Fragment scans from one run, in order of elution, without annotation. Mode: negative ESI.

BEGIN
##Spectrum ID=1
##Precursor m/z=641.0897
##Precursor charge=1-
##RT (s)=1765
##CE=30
'94.9970' '1000',
'100.9335' '676',
'103.8706' '475',
'121.0379' '439'
END

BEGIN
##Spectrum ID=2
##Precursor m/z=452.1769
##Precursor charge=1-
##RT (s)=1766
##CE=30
'61.9883' '1000',
'76.0986' '201',
'141.1760' '221',
'208.8222' '182',
'284.1901' '224',
'356.1644' '178',
'378.3093' '226'
END

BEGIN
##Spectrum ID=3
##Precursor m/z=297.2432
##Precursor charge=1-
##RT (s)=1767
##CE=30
'121.0297' '109',
'297.2434' '1000'
END

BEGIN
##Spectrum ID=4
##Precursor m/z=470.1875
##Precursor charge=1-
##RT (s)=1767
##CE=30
'61.9883' '1000',
'116.9938' '181',
'280.7226' '171',
'347.9700' '182'
END

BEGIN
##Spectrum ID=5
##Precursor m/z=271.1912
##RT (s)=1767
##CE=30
'87.0088' '1000',
'271.1925' '884'
END

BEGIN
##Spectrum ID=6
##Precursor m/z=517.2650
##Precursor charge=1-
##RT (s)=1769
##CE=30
'59.0137' '876',
'61.9884' '1000',
'62.0781' '540',
'113.0605' '806',
'317.6891' '486',
'460.4440' '483'
END

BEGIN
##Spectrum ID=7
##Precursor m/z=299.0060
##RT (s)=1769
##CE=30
'51.0431' '85',
'59.0138' '266',
'174.9929' '109',
'217.0031' '1000'
END

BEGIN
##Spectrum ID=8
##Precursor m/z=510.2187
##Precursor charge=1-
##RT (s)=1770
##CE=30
'61.9884' '1000',
'125.7957' '174',
'149.6930' '166',
'157.3918' '167',
'281.9915' '179',
'346.5564' '236'
END

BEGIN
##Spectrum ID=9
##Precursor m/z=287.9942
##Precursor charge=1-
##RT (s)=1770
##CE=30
'59.0138' '1000',
'59.8495' '92',
'63.2448' '93',
'74.6260' '93',
'133.5312' '110',
'177.2717' '123',
'227.9735' '145'
END

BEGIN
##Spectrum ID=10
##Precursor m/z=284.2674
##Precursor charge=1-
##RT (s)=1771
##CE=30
'54.7057' '107',
'56.3257' '110',
'66.5124' '98',
'69.8183' '114',
'70.7350' '109',
'78.4580' '113',
'93.1137' '106',
'284.2669' '1000'
END

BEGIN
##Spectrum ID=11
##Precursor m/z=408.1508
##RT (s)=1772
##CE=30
'51.0209' '171',
'61.9882' '1000',
'64.1288' '187',
'64.7454' '178',
'241.5918' '211'
END

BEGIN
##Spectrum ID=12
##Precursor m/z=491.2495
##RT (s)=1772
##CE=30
'56.4534' '420',
'58.6867' '468',
'59.0137' '480',
'61.9883' '1000',
'78.2698' '377',
'91.1068' '455',
'94.8151' '386',
'103.6065' '444',
'115.7877' '418',
'132.4808' '490',
'136.6119' '438'
END

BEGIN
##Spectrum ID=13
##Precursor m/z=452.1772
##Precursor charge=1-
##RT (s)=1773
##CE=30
'61.9883' '1000',
'170.1029' '150',
'218.0631' '173',
'227.1662' '176'
END

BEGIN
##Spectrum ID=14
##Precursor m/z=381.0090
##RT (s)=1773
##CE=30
'59.0140' '156',
'61.9884' '192',
'121.0299' '190',
'158.1641' '184',
'217.0030' '1000'
END

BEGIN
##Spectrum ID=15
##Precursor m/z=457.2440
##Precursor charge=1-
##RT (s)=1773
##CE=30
'59.0138' '1000',
'61.9884' '793',
'92.9904' '442',
'217.0041' '476',
'273.1720' '450'
END

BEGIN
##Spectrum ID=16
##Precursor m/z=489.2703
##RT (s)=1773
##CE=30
'59.0139' '1000',
'60.9545' '529',
'61.9882' '768',
'112.9857' '572',
'113.8939' '478',
'158.9757' '544',
'174.9061' '495',
'230.8370' '431',
'411.4070' '500'
END

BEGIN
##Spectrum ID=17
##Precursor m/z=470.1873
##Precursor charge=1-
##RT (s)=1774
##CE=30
'61.9883' '1000',
'126.9801' '269',
'163.2111' '243',
'412.7200' '268'
END

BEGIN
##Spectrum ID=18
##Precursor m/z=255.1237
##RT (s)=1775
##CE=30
'173.0442' '1000'
END

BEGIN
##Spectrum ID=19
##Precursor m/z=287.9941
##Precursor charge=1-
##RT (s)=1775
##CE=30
'59.0137' '1000',
'269.3892' '116'
END

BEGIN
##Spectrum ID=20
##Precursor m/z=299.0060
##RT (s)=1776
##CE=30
'59.0139' '208',
'87.0087' '122',
'217.0030' '1000'
END

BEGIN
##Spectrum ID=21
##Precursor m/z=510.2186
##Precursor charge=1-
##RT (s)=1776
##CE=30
'55.0180' '208',
'61.9882' '1000',
'75.0194' '249',
'103.1421' '187',
'294.9273' '258',
'343.2130' '233'
END

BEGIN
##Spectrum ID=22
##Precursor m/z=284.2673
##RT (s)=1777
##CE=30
'59.0140' '131',
'61.9740' '107',
'112.8953' '97',
'284.2671' '1000'
END

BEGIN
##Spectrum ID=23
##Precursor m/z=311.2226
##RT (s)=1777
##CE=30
'132.8287' '625',
'221.1909' '783',
'224.2295' '630',
'311.2255' '1000'
END

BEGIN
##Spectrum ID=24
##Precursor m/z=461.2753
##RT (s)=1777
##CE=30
'51.0116' '197',
'59.0138' '1000',
'61.9884' '333',
'79.9207' '188',
'102.0366' '207'
END

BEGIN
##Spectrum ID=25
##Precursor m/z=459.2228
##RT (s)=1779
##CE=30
'50.9614' '277',
'59.0140' '1000',
'61.9883' '354',
'113.0614' '307',
'288.0903' '256',
'327.2231' '269'
END

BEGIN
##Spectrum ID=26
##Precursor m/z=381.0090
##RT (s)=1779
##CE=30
'61.9884' '209',
'180.1873' '134',
'217.0037' '1000',
'256.7306' '141'
END

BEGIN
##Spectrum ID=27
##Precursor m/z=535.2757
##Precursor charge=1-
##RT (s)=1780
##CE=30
'58.8858' '602',
'61.9884' '1000',
'70.8706' '560',
'82.8997' '452',
'109.5947' '543',
'119.7697' '519',
'202.6489' '475',
'219.1912' '497',
'370.6323' '696'
END

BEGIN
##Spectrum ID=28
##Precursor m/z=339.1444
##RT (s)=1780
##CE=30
'451.4641' '767',
'530.0002' '802',
'598.8184' '790',
'1847.7433' '1000'
END

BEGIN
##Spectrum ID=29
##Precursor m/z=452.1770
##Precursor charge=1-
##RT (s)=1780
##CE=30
'61.9884' '1000',
'113.4054' '167',
'114.8327' '187',
'153.8756' '193',
'161.2399' '200',
'210.2088' '185',
'210.2730' '206'
END

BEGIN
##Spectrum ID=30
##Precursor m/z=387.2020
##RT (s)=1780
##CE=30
'59.0138' '1000',
'141.0172' '548',
'291.2950' '313',
'375.8064' '301',
'387.2066' '671'
END

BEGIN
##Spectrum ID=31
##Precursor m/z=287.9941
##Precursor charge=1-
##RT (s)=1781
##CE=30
'59.0138' '1000',
'227.9736' '118',
'228.9860' '89'
END

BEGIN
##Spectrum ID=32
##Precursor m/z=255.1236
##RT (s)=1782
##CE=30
'174.1805' '1000'
END

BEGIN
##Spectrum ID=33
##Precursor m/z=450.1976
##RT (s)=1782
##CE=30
'61.9883' '1000',
'68.0400' '204',
'329.8766' '188',
'423.4517' '224'
END

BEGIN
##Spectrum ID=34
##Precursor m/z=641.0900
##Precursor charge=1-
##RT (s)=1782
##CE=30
'94.9974' '851',
'145.1000' '624',
'158.9768' '750',
'173.0266' '1000',
'543.0583' '667'
END

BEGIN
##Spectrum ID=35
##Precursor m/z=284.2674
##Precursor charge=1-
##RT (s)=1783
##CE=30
'59.0137' '159',
'63.1343' '83',
'79.0209' '100',
'284.2675' '1000'
END

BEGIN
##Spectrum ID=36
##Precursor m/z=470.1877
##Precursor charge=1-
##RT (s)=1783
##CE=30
'61.9882' '1000',
'69.3030' '177',
'105.0059' '199',
'118.8414' '182',
'134.4049' '179',
'151.3048' '179'
END

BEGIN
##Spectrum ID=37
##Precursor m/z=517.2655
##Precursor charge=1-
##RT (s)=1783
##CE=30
'59.0142' '954',
'79.9609' '770',
'87.0090' '725',
'100.9337' '771',
'113.0608' '1000',
'189.0715' '748'
END

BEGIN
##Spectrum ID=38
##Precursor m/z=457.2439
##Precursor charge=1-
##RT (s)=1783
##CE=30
'50.9557' '551',
'59.0140' '1000',
'61.9881' '738',
'217.0036' '773',
'225.2388' '617',
'306.8922' '583'
END

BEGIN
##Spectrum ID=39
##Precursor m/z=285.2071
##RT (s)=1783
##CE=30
'59.0139' '884',
'87.0093' '398',
'285.2093' '1000'
END

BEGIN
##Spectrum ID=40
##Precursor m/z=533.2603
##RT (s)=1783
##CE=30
'59.0139' '689',
'61.9884' '1000',
'120.1227' '576',
'170.2043' '647',
'331.0743' '625'
END

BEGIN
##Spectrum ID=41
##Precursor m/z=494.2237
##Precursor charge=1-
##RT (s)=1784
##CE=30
'55.5172' '178',
'60.2394' '155',
'61.9883' '1000',
'93.3394' '169',
'189.3408' '169',
'311.8878' '162'
END

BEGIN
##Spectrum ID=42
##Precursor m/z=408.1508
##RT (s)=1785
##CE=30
'57.2535' '332',
'57.5276' '335',
'59.3344' '380',
'61.9885' '1000',
'170.4900' '343'
END

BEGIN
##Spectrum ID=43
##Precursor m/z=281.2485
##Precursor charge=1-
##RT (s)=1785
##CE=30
'64.5351' '13',
'82.4987' '14',
'86.2582' '15',
'98.7997' '14',
'163.6455' '14',
'200.3917' '15',
'281.2487' '1000'
END

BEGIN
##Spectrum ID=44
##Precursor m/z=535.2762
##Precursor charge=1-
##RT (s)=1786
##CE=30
'61.9884' '1000',
'65.6401' '692',
'70.8489' '816',
'228.1197' '682',
'232.3252' '792',
'313.6027' '702'
END

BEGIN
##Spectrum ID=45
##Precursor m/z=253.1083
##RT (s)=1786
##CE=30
'52.3736' '290',
'78.0112' '284',
'209.1553' '1000'
END

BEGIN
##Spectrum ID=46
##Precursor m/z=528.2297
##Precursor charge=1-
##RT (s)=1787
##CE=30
'58.7739' '267',
'59.8207' '251',
'61.9884' '1000',
'80.3818' '242',
'107.7234' '281',
'253.2122' '256',
'520.9352' '262'
END

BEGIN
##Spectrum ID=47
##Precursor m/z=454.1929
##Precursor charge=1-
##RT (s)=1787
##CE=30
'61.9884' '1000',
'97.8794' '198',
'195.1522' '209',
'448.9097' '177'
END

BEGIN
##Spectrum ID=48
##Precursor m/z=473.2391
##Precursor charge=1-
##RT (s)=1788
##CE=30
'59.0139' '1000',
'74.0745' '508',
'87.0084' '587',
'112.9845' '456'
END

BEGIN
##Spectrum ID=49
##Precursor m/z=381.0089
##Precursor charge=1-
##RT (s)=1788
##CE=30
'59.0675' '140',
'61.9884' '273',
'121.0289' '166',
'139.0761' '142',
'217.0032' '1000'
END

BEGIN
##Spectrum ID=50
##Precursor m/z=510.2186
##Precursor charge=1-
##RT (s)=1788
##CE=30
'61.9884' '1000',
'71.2752' '184',
'86.6593' '199',
'104.3750' '235',
'111.8229' '233',
'152.6476' '203',
'166.7022' '232'
END

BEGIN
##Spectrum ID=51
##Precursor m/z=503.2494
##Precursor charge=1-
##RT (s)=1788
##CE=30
'59.0139' '1000',
'61.9886' '580',
'63.9330' '574',
'100.9342' '759',
'130.1442' '678',
'158.9766' '925',
'285.0841' '697'
END

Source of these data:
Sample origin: Caenorhabditis elegans
Mass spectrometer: Thermo Orbitrap ID-X Tribrid
Preparation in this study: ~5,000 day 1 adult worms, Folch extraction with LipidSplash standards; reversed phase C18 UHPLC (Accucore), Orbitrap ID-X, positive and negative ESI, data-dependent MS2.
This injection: material: whole worms (day 1 adults); genotype: osm-8(dr170) mutant; medium: NGM plates with OP50, 51 mM NaCl; time: day 1 adult; method: negative mode lipidomics, C18
Study: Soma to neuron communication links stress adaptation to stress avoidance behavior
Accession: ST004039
